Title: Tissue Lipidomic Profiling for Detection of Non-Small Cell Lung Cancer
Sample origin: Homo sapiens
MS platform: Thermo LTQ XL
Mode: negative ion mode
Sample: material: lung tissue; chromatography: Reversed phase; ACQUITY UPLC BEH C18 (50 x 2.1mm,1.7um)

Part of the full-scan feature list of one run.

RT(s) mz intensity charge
325 806.4965 1.2e5 -
325 762.5743 1.1e5 -
325 134.0348 1.1e5 -
325 177.0397 8.7e4 -
327 808.5514 5.3e5 1
327 933.5740 9.8e4 -
327 250.1450 9.0e4 -
327 170.0352 9.0e4 -
327 160.0507 8.7e4 -
329 814.5624 5.5e5 -
329 927.5827 4.6e5 -
329 813.4910 2.4e5 -
329 397.3689 2.0e5 -
329 121.0395 2.0e5 -
329 735.5671 1.4e5 -
329 724.4918 1.2e5 -
329 148.0506 1.0e5 -
329 157.0508 8.5e4 -
329 760.5495 7.8e4 -
331 1087.6207 6.3e5 1
331 902.5930 5.1e5 1
331 744.4985 3.7e5 -
331 142.0400 1.1e5 -
331 426.1261 1.0e5 -
331 116.0241 1.0e5 -
331 136.0505 9.2e4 -
331 765.5083 8.6e4 -
333 107.0237 1.5e5 -
333 786.5638 1.2e5 -
335 508.4737 3.7e5 -
335 953.5981 2.9e5 -
335 794.5564 2.9e5 -
335 598.5058 1.9e5 -
335 271.1037 1.8e5 -
335 197.0662 1.2e5 -
337 722.5067 8.5e5 1
337 753.5089 3.8e5 1
337 810.5675 3.2e5 1
337 909.5522 2.7e5 1
337 684.5047 2.7e5 -
337 877.5259 1.5e5 -
337 1089.6836 1.4e5 1
337 131.0340 1.0e5 -
337 145.0495 8.2e4 -
337 849.5657 7.7e4 -
340 797.5340 9.4e5 1
340 766.5040 6.1e5 1
340 186.8932 6.1e5 -
340 802.5392 4.6e5 -
340 764.5573 4.4e5 1
340 782.5348 1.7e5 -
342 737.5380 1.1e6 1
342 732.4982 3.7e5 -
342 791.5926 3.1e5 1
342 818.5174 2.3e5 -
342 187.1439 2.3e5 -
344 810.5296 1.0e6 1
344 715.4930 6.5e5 1
344 897.5517 2.8e5 -
344 792.5183 2.7e5 -
344 835.5336 2.5e5 -
344 193.3850 2.4e5 -
344 624.5216 2.1e5 -
344 123.0075 1.5e5 -
344 158.9745 1.3e5 -
344 831.5802 1.1e5 -
346 534.4888 8.6e5 1
346 795.5181 6.8e5 -
346 619.5060 4.3e5 1
346 820.5728 3.9e5 1
346 741.5083 3.1e5 1
346 736.4936 3.0e5 -
346 700.4939 2.1e5 -
346 695.4670 1.4e5 -
346 129.0545 1.1e5 -
347 796.5163 7.7e5 -
347 944.5893 4.9e5 1
347 812.5818 2.1e5 -
347 707.4875 1.7e5 -
347 760.5583 1.6e5 -
349 779.5548 6.4e5 -
349 716.5243 2.9e5 -
349 776.4716 1.3e5 -
349 131.0702 7.9e4 -
351 894.5487 9.7e5 1
351 149.0085 7.7e5 -
351 766.5413 6.5e5 1
351 816.5316 5.0e5 1
351 314.0779 4.3e5 -
351 297.0473 3.2e5 -
351 206.6421 2.8e5 -
351 315.0756 2.6e5 -
351 166.0396 2.0e5 -
351 224.0274 1.8e5 -
351 240.0590 1.8e5 -
351 206.8928 1.3e5 -
351 167.0364 1.3e5 -
351 1008.6405 1.1e5 -
351 170.0351 9.6e4 -
351 163.0140 8.2e4 -
